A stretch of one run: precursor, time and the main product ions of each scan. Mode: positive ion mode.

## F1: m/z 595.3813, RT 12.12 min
104.001 31
124.155 32
159.010 52
163.129 27
227.025 86
252.952 26
257.218 28
295.286 27
324.227 28
363.044 68
367.431 36
375.322 27
384.880 28
388.992 27
410.368 33
421.030 32
431.050 46
464.675 40
492.687 53
493.702 35
508.708 28
509.429 28
525.452 100
526.462 54
574.631 28
575.586 31
577.407 27
583.545 32
592.581 44
592.815 89
593.081 34
593.604 30
593.687 54

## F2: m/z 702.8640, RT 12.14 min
91.006 7
117.093 7
159.016 20
195.054 8
198.046 6
227.026 100
228.038 9
244.245 7
252.944 6
257.179 9
261.230 8
271.180 7
293.274 6
301.312 7
361.381 9
363.050 12
364.045 7
370.007 7
417.202 8
431.053 83
432.064 10
433.056 11
463.289 7
495.444 8
495.745 8
499.066 16
499.133 16
529.490 7
533.274 8
567.071 12
585.557 7
634.722 7
643.155 8
657.658 8
670.096 7
681.111 7

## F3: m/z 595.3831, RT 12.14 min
155.041 31
159.015 100
175.053 37
184.944 31
199.151 35
216.137 30
223.013 33
227.027 62
252.956 38
278.337 42
286.105 34
323.073 32
337.305 35
363.049 34
389.997 35
391.027 41
394.056 34
419.833 38
431.052 56
448.060 32
456.471 54
460.072 38
464.665 34
490.697 34
492.714 86
494.708 41
499.088 32
512.361 35
524.589 30
525.458 71
526.452 50
534.722 35
553.654 33
592.640 42
593.671 32
593.846 52

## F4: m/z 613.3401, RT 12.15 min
108.118 100
109.122 39
130.026 29
165.068 36
173.133 36
227.029 56
252.960 31
255.311 27
274.277 36
318.975 33
325.187 30
332.294 36
339.275 41
340.079 35
345.134 36
363.057 28
366.432 30
375.333 31
431.054 28
467.432 28
521.948 27
522.621 27
547.642 29
558.465 30
572.624 27
583.538 34
592.999 34
608.877 27
610.711 31
610.839 38
610.878 28
611.296 33
611.516 38
611.562 36
611.604 28
611.692 41

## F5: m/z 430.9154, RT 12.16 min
63.027 6
91.020 6
122.156 8
129.880 6
130.051 11
149.101 8
159.043 41
221.246 6
227.064 100
228.067 14
266.097 7
267.277 5
295.090 15
327.299 5
363.104 10
364.100 5
366.383 9
389.469 8
415.463 5
427.472 5
428.434 6
429.384 6

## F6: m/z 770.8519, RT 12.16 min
108.138 7
121.047 8
123.104 9
159.041 29
188.241 7
227.063 100
228.768 7
254.007 7
266.093 7
268.097 7
295.077 7
296.105 11
311.257 7
334.116 8
363.107 16
396.783 7
402.135 10
431.128 14
432.141 7
447.507 9
499.146 52
507.327 7
528.149 7
530.072 7
567.170 18
569.173 7
635.187 27
638.390 7
649.742 7
674.756 7
693.795 7
699.548 7
701.738 7
703.211 16
766.902 7
767.916 10

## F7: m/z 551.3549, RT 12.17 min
122.156 6
130.055 10
142.133 6
155.154 6
156.150 5
168.074 5
171.143 5
186.171 5
190.079 5
227.069 8
255.068 5
266.090 6
364.263 6
451.335 5
451.466 5
481.503 24
482.495 7
504.595 5
507.488 5
508.794 100
509.801 34
510.797 8
522.823 5
530.819 6
535.720 6
548.569 5
548.666 5
548.734 5
548.845 21
549.511 6
549.550 5
549.589 5
549.693 6
549.767 5
549.846 11

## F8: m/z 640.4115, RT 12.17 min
130.049 45
156.162 44
165.096 39
168.161 34
184.199 42
188.236 36
227.063 100
229.072 48
233.094 38
266.096 75
302.317 40
305.051 33
363.113 32
366.066 35
371.368 51
391.349 38
396.252 38
402.129 75
433.117 32
490.506 31
520.790 37
527.700 36
536.840 42
551.664 32
569.597 39
570.584 40
570.635 32
585.511 31
591.582 32
592.585 31
599.827 31
607.580 32
637.625 32
637.732 32
638.807 35

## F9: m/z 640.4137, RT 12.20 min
122.153 52
127.094 42
130.050 47
159.042 52
161.089 47
199.190 68
215.184 45
220.062 50
227.052 83
227.096 58
261.246 55
266.079 45
301.152 45
304.370 45
305.114 51
334.112 43
372.366 42
375.376 47
402.111 43
411.476 66
419.348 42
433.124 43
468.728 52
478.749 47
508.802 59
558.508 45
569.575 100
575.726 60
617.102 42
618.582 42
623.756 50
637.599 48
637.647 68
638.195 45
638.764 45
638.833 43

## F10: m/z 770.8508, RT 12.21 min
135.060 12
147.189 17
159.030 44
161.037 13
227.047 100
295.061 12
297.274 12
299.120 11
363.080 41
366.098 12
402.108 16
407.441 14
414.187 13
431.099 54
432.096 12
442.952 12
470.122 21
474.997 14
499.116 59
503.045 12
526.507 12
542.240 18
563.570 12
567.128 16
568.115 13
569.122 13
585.133 12
631.393 13
635.140 19
688.612 12
701.703 30
703.161 18
710.462 12
714.276 14
723.762 12
767.124 14

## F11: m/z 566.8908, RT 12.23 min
141.110 9
149.009 8
159.038 70
175.109 8
177.192 9
204.834 7
222.214 8
227.056 100
227.108 10
261.265 8
295.018 7
295.076 26
296.079 9
296.123 9
299.056 9
363.093 77
423.381 10
428.060 8
431.115 54
432.115 13
437.056 10
459.155 8
499.140 9
501.485 8
520.824 8
521.816 8
522.805 16
530.770 14
532.593 9
534.068 9
535.606 11
563.719 21
564.557 16
564.613 8
564.863 17
566.891 10

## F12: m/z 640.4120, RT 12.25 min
130.042 47
134.156 54
136.175 49
144.132 61
159.037 59
175.174 49
216.202 64
227.058 58
266.081 100
271.253 57
276.309 47
299.338 49
301.101 54
310.310 54
317.254 51
363.085 53
369.334 51
375.372 75
394.031 47
431.121 52
441.153 47
482.402 48
508.167 73
508.769 48
542.571 55
550.123 51
557.497 52
570.580 58
571.583 48
573.736 49
575.650 60
600.535 51
607.203 58
618.948 51
637.615 71
638.748 61

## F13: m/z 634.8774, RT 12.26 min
111.093 10
124.152 11
130.055 13
159.042 54
175.201 10
227.065 100
228.067 8
233.097 9
266.106 10
290.262 10
295.080 13
296.101 12
363.105 86
365.106 14
394.410 10
431.128 54
431.179 9
432.130 9
438.277 12
445.441 10
468.444 8
499.148 17
509.786 13
532.824 9
551.621 12
557.754 10
564.733 10
567.160 14
567.590 11
569.592 23
570.590 23
589.684 9
597.751 9
629.321 10
631.755 14
632.833 16

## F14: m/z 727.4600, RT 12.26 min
159.042 33
165.095 14
179.157 21
184.037 17
186.981 14
201.051 15
209.165 16
216.264 15
219.201 15
227.062 57
232.222 14
253.004 14
255.147 17
301.365 15
324.344 19
379.154 14
421.086 15
437.169 16
460.529 17
464.502 16
465.437 16
466.538 16
512.049 15
547.374 16
577.670 14
657.709 15
658.978 16
661.106 16
685.775 100
686.769 55
687.776 20
691.755 14
724.800 16
724.893 15
725.019 21
725.807 27

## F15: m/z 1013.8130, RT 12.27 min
159.044 8
209.162 9
227.063 25
266.094 39
301.058 8
309.324 9
334.131 9
335.127 7
363.114 18
400.172 11
402.132 8
403.136 9
473.155 10
490.050 9
495.814 14
504.761 8
508.794 100
509.797 43
510.791 9
522.854 8
545.387 8
607.598 8
652.204 12
687.573 15
704.156 7
742.209 7
742.240 13
743.259 10
745.861 7
773.148 7
774.378 8
790.739 7
810.261 18
839.255 7
842.115 7
911.849 8

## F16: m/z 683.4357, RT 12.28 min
117.116 67
127.105 46
173.157 100
185.216 57
227.057 55
228.067 55
258.106 62
271.248 49
280.123 57
287.322 60
295.082 49
325.208 51
335.130 55
345.164 48
346.067 65
346.957 65
392.096 52
393.378 52
432.365 49
440.086 74
494.811 67
520.835 52
529.280 61
533.608 55
570.132 64
605.644 49
613.638 77
619.816 63
650.757 58
651.240 51
651.860 64
661.655 49
679.803 93
680.841 50
681.651 50
681.725 60

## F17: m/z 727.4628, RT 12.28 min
91.026 18
122.163 16
159.042 17
227.060 39
229.060 19
243.241 15
252.991 15
266.128 16
295.086 18
307.349 20
318.196 20
347.361 19
363.108 18
370.427 19
389.043 15
417.498 16
432.978 17
436.706 16
450.006 20
457.175 14
489.251 14
523.881 15
525.167 15
548.654 15
589.425 15
593.085 15
593.128 18
612.916 18
628.200 17
648.748 18
657.841 18
660.928 14
664.788 16
685.768 100
686.764 84
687.765 25

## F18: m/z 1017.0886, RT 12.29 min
102.142 7
159.040 5
227.060 12
254.896 6
266.090 7
271.111 6
282.069 5
295.075 5
337.101 5
339.345 5
355.418 5
363.099 8
431.124 11
434.126 5
449.659 5
459.523 5
504.677 5
505.182 6
506.122 5
508.692 6
508.789 100
508.889 5
509.789 59
510.799 12
511.809 7
518.192 5
555.454 5
567.175 5
613.789 5
676.640 5
742.227 6
779.795 6
851.982 5
901.981 5
917.275 5
1014.219 5

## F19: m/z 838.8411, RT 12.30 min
159.034 20
175.218 8
216.256 9
227.054 100
228.056 11
266.087 18
291.321 8
295.075 19
305.331 8
317.095 9
353.116 9
363.092 44
406.196 11
431.110 28
459.017 10
499.123 18
503.172 9
504.543 8
517.445 8
552.947 10
567.144 56
570.037 10
609.122 7
633.800 8
635.158 38
636.162 10
671.656 7
703.188 74
720.462 8
771.206 19
771.837 16
772.849 13
774.022 8
811.925 8
823.933 8
835.746 8

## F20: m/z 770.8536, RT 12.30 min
136.175 8
153.015 8
159.033 14
227.055 100
227.175 8
257.196 8
270.295 9
291.361 13
293.093 10
294.345 9
295.065 14
301.319 9
353.164 8
363.090 42
372.090 10
431.110 28
433.117 8
446.484 9
461.007 8
499.123 37
510.261 9
517.083 9
566.118 8
567.145 19
606.196 12
635.165 67
655.151 8
655.748 9
665.084 8
670.248 8
689.871 10
703.183 30
704.196 15
737.186 9
756.888 10
766.905 9

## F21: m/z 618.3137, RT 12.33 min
108.113 25
109.116 7
115.135 8
130.025 8
202.238 7
227.015 18
233.114 7
237.167 8
249.912 8
266.046 14
299.109 16
299.184 8
315.149 100
316.154 21
317.147 38
318.149 13
331.169 7
333.165 40
333.382 8
334.171 10
335.163 19
449.254 8
470.084 7
481.421 11
492.847 9
520.757 9
521.375 61
522.376 23
523.378 31
564.406 8
577.459 75
578.462 26
579.453 35
580.452 20
609.588 8
615.513 9

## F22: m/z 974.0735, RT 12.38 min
227.013 23
295.026 5
363.028 8
431.034 6
466.665 100
467.669 29
468.671 6
509.680 3
567.055 4
635.044 3
703.065 3
771.061 4
839.084 3

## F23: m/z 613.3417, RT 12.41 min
108.095 87
135.025 60
137.077 55
147.085 47
158.986 62
191.202 60
226.984 100
255.262 44
271.009 49
271.207 45
303.105 47
311.981 95
320.907 46
343.258 50
350.256 57
384.994 45
387.309 51
441.326 45
454.244 60
463.346 52
475.014 50
475.212 50
481.323 69
498.958 60
544.227 45
549.272 59
555.316 52
566.630 50
569.548 54
582.493 60
609.754 70
610.489 87
610.744 59
611.476 49
611.591 59
611.740 64

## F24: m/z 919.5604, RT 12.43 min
227.013 32
242.997 7
244.016 8
261.279 10
266.036 7
272.189 7
275.272 8
295.023 6
309.365 6
338.033 7
363.029 15
411.435 7
417.286 6
418.995 7
431.049 12
463.791 6
466.667 100
467.669 48
468.673 7
471.069 7
510.160 7
515.382 7
521.398 10
531.388 9
537.385 7
576.005 6
584.054 6
591.420 15
592.431 9
611.430 7
634.749 7
641.442 7
659.546 8
723.178 7
760.612 8
780.777 6

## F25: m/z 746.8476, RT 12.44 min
157.036 6
159.008 7
201.013 6
205.159 5
227.013 19
241.241 6
295.027 6
298.108 6
364.034 5
431.025 7
433.307 5
435.307 6
473.054 6
475.208 7
486.675 6
492.657 6
492.688 6
495.577 7
513.565 6
541.964 6
553.003 7
614.502 6
623.466 6
653.510 6
661.633 6
679.695 5
692.663 6
709.582 100
709.710 6
710.578 26
711.577 10
712.554 6
720.066 6
729.503 6
743.629 7
745.037 18

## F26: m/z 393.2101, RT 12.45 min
159.010 57
189.142 58
209.104 38
227.014 65
249.765 35
252.782 30
257.142 32
293.214 30
300.912 34
347.408 38
351.277 38
352.312 40
355.078 35
362.282 33
365.012 28
388.696 31
391.308 100

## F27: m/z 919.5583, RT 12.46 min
135.039 7
150.169 5
159.005 6
227.015 22
242.055 5
244.010 7
266.039 5
295.020 10
363.023 10
376.066 5
403.060 6
413.400 9
414.344 5
459.344 5
466.514 6
466.663 100
466.736 8
467.670 32
468.672 8
487.401 6
500.032 5
508.691 9
515.392 8
518.988 6
566.410 5
567.420 6
575.438 7
577.422 5
593.003 5
606.457 6
677.637 5
685.646 6
719.542 6
720.083 5
869.815 5
917.791 6

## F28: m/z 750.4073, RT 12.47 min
226.967 7
447.944 4
529.854 4
653.358 4
655.371 5
693.398 8
694.399 6
709.432 100
710.438 74
711.435 55
712.434 29
713.439 6
746.895 9
747.906 5

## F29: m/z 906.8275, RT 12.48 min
158.975 23
226.967 100
265.978 13
294.966 11
362.949 22
363.971 8
393.266 8
422.251 8
430.942 21
452.509 10
454.547 7
474.319 8
493.256 8
494.907 9
498.929 24
553.282 10
556.308 7
566.924 12
567.302 37
568.303 15
575.315 10
593.295 14
595.298 8
626.321 26
627.325 54
627.826 8
628.327 28
634.921 38
643.896 7
683.804 8
702.909 18
741.932 14
770.903 17
838.897 8
903.632 27
904.639 24

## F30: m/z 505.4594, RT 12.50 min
154.146 16
165.884 21
198.873 13
216.077 16
221.094 16
224.979 15
226.967 24
231.022 14
256.281 28
256.316 15
257.287 14
270.335 19
274.940 15
282.984 13
284.314 100
287.189 14
300.011 18
309.969 13
312.349 16
320.880 20
327.146 16
335.191 14
367.170 19
437.211 14
437.271 32
438.260 22
438.290 17
441.336 13
459.342 17
460.271 13
465.431 13
479.295 14
502.515 14
503.325 17

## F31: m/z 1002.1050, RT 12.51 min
131.094 10
158.976 11
217.959 11
226.969 19
227.970 9
257.171 9
294.949 8
333.978 9
358.971 8
362.953 15
363.028 9
379.945 8
431.098 8
466.567 23
490.841 9
493.318 8
494.601 100
495.606 47
496.602 10
505.500 8
509.581 8
522.646 12
527.912 8
545.242 9
550.633 7
587.346 8
592.858 14
595.910 8
607.353 8
661.263 10
702.917 15
709.395 8
728.877 10
864.632 8
910.854 9
999.595 10

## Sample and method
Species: Cyanobacteria
MS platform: maXis
Preparation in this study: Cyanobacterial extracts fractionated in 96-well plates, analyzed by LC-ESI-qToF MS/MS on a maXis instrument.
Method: LC-ESI-qToF MS/MS, maXis
Dataset: Cyanobacteria
Repository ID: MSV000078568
